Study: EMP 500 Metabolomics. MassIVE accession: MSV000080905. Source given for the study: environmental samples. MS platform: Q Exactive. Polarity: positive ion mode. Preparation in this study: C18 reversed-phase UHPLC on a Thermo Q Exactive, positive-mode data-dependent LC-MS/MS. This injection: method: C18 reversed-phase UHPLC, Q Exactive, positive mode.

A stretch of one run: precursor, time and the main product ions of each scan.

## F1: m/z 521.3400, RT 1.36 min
# +++ over 33%
102.091, 485.359
# ++ 8 to 33%
184.169
# + up to 8%
69.949, 80.948, 84.082, 85.113, 133.081, 146.034, 273.206, 302.197, 320.879, 387.830

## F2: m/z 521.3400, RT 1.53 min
# +++ over 33%
102.091, 485.359
# ++ 8 to 33%
184.170, 302.196, 486.361
# + up to 8%
123.117, 128.107

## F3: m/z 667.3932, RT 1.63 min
# +++ over 33%
102.091, 316.212
# ++ 8 to 33%
123.117
# + up to 8%
317.217

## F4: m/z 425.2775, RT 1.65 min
# +++ over 33%
102.091, 316.211
# ++ 8 to 33%
80.948, 123.117
# + up to 8%
82.945, 336.223

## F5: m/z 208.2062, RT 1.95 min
# +++ over 33%
84.960, 208.206
# ++ 8 to 33%
102.970, 143.997
# + up to 8%
80.948, 118.065, 120.981, 125.986, 146.061, 149.060, 149.096, 150.066

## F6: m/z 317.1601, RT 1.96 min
# +++ over 33%
147.084, 171.084
# ++ 8 to 33%
102.091, 159.084
# + up to 8%
80.948

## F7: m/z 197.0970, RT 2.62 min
# +++ over 33%
197.097
# + up to 8%
56.965, 74.931, 113.964, 115.957, 121.102, 133.968, 150.046, 151.038, 163.053, 164.046, 168.081, 174.984, 178.063, 179.069, 179.083, 179.144

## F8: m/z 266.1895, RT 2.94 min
# +++ over 33%
266.191
# + up to 8%
80.948, 202.123, 224.117, 225.108, 238.863, 247.131, 248.143, 250.160

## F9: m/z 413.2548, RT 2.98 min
# +++ over 33%
201.131, 213.131, 225.131
# ++ 8 to 33%
189.131
# + up to 8%
202.134, 214.134

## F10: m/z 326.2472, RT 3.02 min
# +++ over 33%
326.248
# ++ 8 to 33%
303.093
# + up to 8%
80.948, 84.960, 101.042, 101.071, 107.085, 109.101, 122.060, 155.032, 156.077, 183.120, 240.139, 264.137, 279.120, 282.148, 282.185, 283.192, 284.200, 285.083, 294.185, 297.208, 304.097, 308.163, 308.201, 311.225, 321.104

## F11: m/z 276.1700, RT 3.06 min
# +++ over 33%
235.113, 258.128
# ++ 8 to 33%
74.097, 189.131, 230.154, 234.149, 258.150
# + up to 8%
87.055, 160.076, 216.139, 218.154, 230.881, 236.116, 248.892, 259.131, 261.113

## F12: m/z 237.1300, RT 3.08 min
# +++ over 33%
237.130
# + up to 8%
95.085, 107.086, 109.101, 187.148, 191.126, 219.138

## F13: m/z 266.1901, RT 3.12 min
# +++ over 33%
266.190
# ++ 8 to 33%
225.130
# + up to 8%
226.135, 237.152

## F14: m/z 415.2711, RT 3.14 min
# +++ over 33%
203.147, 215.147, 227.147
# ++ 8 to 33%
201.131, 213.131, 225.131, 226.135
# + up to 8%
77.006, 83.086, 95.086, 189.131, 214.135, 216.150, 228.150

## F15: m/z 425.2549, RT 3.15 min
# +++ over 33%
203.147, 213.131, 223.115, 225.131, 237.131
# ++ 8 to 33%
189.131, 201.131, 226.134
# + up to 8%
77.006, 163.149, 177.074, 211.114, 214.135, 224.118, 238.134, 425.254

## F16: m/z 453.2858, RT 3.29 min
# +++ over 33%
215.147, 227.147, 239.147
# + up to 8%
228.150, 240.150, 251.147

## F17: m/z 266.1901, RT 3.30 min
# +++ over 33%
225.129, 266.190
# + up to 8%
226.132

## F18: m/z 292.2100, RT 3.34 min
# +++ over 33%
251.145
# ++ 8 to 33%
178.123, 192.138, 206.154, 250.130, 250.179, 251.124, 274.158, 277.109
# + up to 8%
164.107, 208.113, 222.128, 232.112, 252.150, 264.138, 274.122, 274.181

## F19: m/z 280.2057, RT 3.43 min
# +++ over 33%
280.206
# ++ 8 to 33%
239.146
# + up to 8%
239.126, 240.150, 262.124, 262.158

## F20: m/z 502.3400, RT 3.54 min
# +++ over 33%
217.162, 229.162
# ++ 8 to 33%
232.170, 241.162, 251.145, 253.162, 263.146, 275.145
# + up to 8%
77.006, 204.139, 218.155, 230.168, 244.169, 249.130, 273.130, 274.180, 286.180

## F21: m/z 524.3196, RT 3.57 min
# +++ over 33%
229.162
# ++ 8 to 33%
217.162, 241.162, 249.130, 254.154, 296.163, 308.162
# + up to 8%
77.006, 214.123, 224.107, 228.139, 237.131, 240.138, 251.146, 254.248, 266.155, 271.114, 284.164

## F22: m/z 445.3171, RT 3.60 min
# +++ over 33%
217.162, 229.162
# ++ 8 to 33%
216.139
# + up to 8%
77.006, 97.101, 230.166

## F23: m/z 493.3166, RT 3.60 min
# +++ over 33%
241.162, 253.162, 265.162
# ++ 8 to 33%
229.162, 244.264
# + up to 8%
217.162, 234.185, 242.166, 254.166

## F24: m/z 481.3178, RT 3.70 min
# +++ over 33%
229.162, 241.162, 253.162, 265.162
# ++ 8 to 33%
217.162, 266.166
# + up to 8%
95.086, 109.101, 228.138, 239.144, 242.167, 251.146, 254.166

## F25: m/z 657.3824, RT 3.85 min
# +++ over 33%
119.086, 243.178
# ++ 8 to 33%
135.080, 242.154
# + up to 8%
244.182

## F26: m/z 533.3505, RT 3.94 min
# +++ over 33%
231.178, 255.178, 267.178, 279.177, 291.177
# ++ 8 to 33%
232.184, 243.178, 260.200, 268.182, 277.161, 303.177
# + up to 8%
77.006, 95.085, 246.185, 248.199, 256.183, 257.195, 265.162, 269.194, 280.182, 292.180, 302.211

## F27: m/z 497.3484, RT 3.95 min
# +++ over 33%
243.178, 255.178, 267.177
# ++ 8 to 33%
231.178
# + up to 8%
95.086, 109.101, 242.154, 256.182, 268.181

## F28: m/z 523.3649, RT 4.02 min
# +++ over 33%
255.178, 269.193
# ++ 8 to 33%
257.194, 267.178, 281.194
# + up to 8%
109.101, 254.153, 256.176, 270.197, 279.177, 293.194

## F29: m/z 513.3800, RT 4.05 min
# +++ over 33%
257.194, 269.193
# ++ 8 to 33%
245.194, 270.197
# + up to 8%
123.117, 258.198, 271.189, 281.194, 282.198

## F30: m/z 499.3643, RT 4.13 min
# +++ over 33%
269.193
# ++ 8 to 33%
231.178, 245.194, 255.178, 257.194
# + up to 8%
109.101, 123.117, 243.178, 244.169, 256.168, 270.197
